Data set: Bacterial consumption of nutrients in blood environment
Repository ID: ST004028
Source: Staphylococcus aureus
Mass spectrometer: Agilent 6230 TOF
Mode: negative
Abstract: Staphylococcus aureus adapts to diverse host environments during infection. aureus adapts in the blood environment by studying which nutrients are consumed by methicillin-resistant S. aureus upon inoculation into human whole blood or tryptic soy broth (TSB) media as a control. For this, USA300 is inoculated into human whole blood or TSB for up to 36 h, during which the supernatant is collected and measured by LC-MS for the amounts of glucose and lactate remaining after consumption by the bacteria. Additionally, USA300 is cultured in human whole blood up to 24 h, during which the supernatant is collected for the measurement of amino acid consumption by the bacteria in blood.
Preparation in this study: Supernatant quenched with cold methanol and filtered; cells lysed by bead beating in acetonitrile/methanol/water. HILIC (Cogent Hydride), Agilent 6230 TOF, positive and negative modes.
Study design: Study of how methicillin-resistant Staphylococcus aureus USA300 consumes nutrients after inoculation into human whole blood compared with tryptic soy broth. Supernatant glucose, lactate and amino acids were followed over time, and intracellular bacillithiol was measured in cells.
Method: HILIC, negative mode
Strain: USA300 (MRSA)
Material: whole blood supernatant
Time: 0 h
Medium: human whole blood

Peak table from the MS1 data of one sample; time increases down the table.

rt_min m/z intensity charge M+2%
6.87 978.799 9.1e3 1 -
6.87 1182.763 7.7e3 - -
6.87 1022.285 7.0e3 2 -
6.87 674.860 7.0e3 - -
6.89 808.832 3.6e4 1 16
6.89 842.825 1.1e4 1 -
6.89 1088.768 7.4e3 - -
6.91 944.807 2.1e4 1 -
6.91 218.944 1.2e4 - -
6.91 1122.769 9.7e3 1 -
6.92 876.820 2.8e4 1 -
6.92 850.819 1.3e4 - -
6.92 605.876 8.8e3 - -
6.92 1046.785 8.8e3 - -
6.92 662.831 6.7e3 - -
6.92 1156.758 6.6e3 - -
6.94 918.805 1.1e4 - -
6.94 1054.779 9.5e3 1 -
6.97 713.472 2.0e4 1 -
6.97 646.854 1.2e4 - -
6.99 638.863 9.6e3 1 -
6.99 986.792 9.5e3 - -
7.01 706.850 1.2e4 - -
7.01 1138.749 6.7e3 1 -
7.02 1038.003 7.5e3 - -
7.04 606.871 6.9e3 - -
7.04 199.030 6.8e3 - -
7.07 237.083 6.8e3 - -
7.07 250.962 6.2e3 - -
7.09 782.831 1.4e4 - -
7.12 961.791 6.8e3 - -
7.12 758.846 6.7e3 - -
7.14 673.864 9.9e3 - -
7.14 884.805 8.4e3 - -
7.14 893.809 6.2e3 - -
7.16 741.853 1.0e4 - -
7.16 1164.746 9.3e3 - -
7.16 994.778 8.3e3 1 -
7.17 714.843 1.5e4 - -
7.17 1096.758 1.1e4 - -
7.17 182.986 6.3e3 - -
7.19 1035.801 7.3e3 - -
7.22 960.782 1.5e4 - -
7.22 758.838 7.3e3 - -
7.24 1002.766 9.4e3 - -
7.24 952.795 8.0e3 - -
7.24 1020.781 7.5e3 - -
7.26 756.819 3.5e4 - -
7.26 824.807 2.8e4 - -
7.26 926.788 9.1e3 - -
7.27 690.854 6.8e3 - -
7.27 134.865 6.1e3 - -
7.29 816.819 1.1e4 - -
7.29 934.779 8.6e3 - -
7.29 537.889 7.4e3 - -
7.31 1028.769 1.2e4 - -
7.31 1044.745 1.1e4 - -
7.31 1112.732 9.1e3 1 -
7.31 1062.763 7.6e3 - -
7.31 1130.751 7.5e3 - -
7.32 748.828 1.1e4 - -
7.32 858.802 8.7e3 - -
7.32 1070.753 7.2e3 - -
7.32 1180.726 7.0e3 1 -
7.32 900.777 6.9e3 - -
7.32 968.770 6.5e3 - -
7.34 866.792 9.8e3 - -
7.34 757.825 9.1e3 - -
7.34 680.842 9.0e3 - -
7.34 622.854 7.5e3 - -
7.34 1104.743 6.5e3 - -
7.34 1138.743 6.5e3 - -
7.36 892.794 2.1e4 1 22
7.36 722.829 9.0e3 - -
7.36 825.812 8.2e3 - -
7.37 538.884 7.7e3 - -
7.41 992.737 6.7e3 - -
7.41 182.983 6.2e3 - -
7.42 1021.618 8.7e3 - -
7.46 840.893 8.0e3 - -
7.46 908.882 6.2e3 - -
7.47 213.047 2.7e4 - -
7.47 136.983 9.6e3 - -
7.47 432.983 7.9e3 - -
7.49 417.008 9.7e3 - -
7.49 484.992 8.4e3 - -
7.49 364.996 7.3e3 - -
7.51 281.036 1.4e4 - -
7.51 704.925 1.1e4 - -
7.51 568.956 1.1e4 - -
7.51 349.021 1.0e4 - -
7.51 500.970 9.9e3 - -
7.51 720.904 8.9e3 - -
7.51 788.887 8.7e3 - -
7.51 552.976 7.6e3 - -
7.51 652.918 7.2e3 - -
7.51 654.838 6.6e3 - -
7.52 145.060 2.1e4 1 -
7.52 636.941 9.6e3 - -
7.52 111.857 7.4e3 - -
